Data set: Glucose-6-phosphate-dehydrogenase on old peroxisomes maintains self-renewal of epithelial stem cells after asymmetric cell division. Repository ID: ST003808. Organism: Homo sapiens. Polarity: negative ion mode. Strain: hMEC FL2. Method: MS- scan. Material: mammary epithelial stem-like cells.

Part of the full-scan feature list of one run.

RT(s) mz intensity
1262 966.000 4.6e2
1293 965.900 5.1e2
1295 400.900 4.2e2
1321 429.000 3.8e2
1332 520.900 3.5e3
1340 656.900 6.1e2
1363 401.900 5.9e2
1379 452.900 9.4e2
1388 588.900 6.6e2
1506 452.900 1.5e3
1522 401.900 6.5e2
1534 656.900 9.5e2
1545 588.900 1.5e3
1551 442.900 5.7e2
1553 966.000 6.2e2
1587 588.900 2.3e3
1587 400.900 8.6e2
1590 520.900 1.7e3
1590 402.000 7.0e2
1593 452.900 2.9e3
1668 413.000 3.1e2
1792 965.900 3.9e2
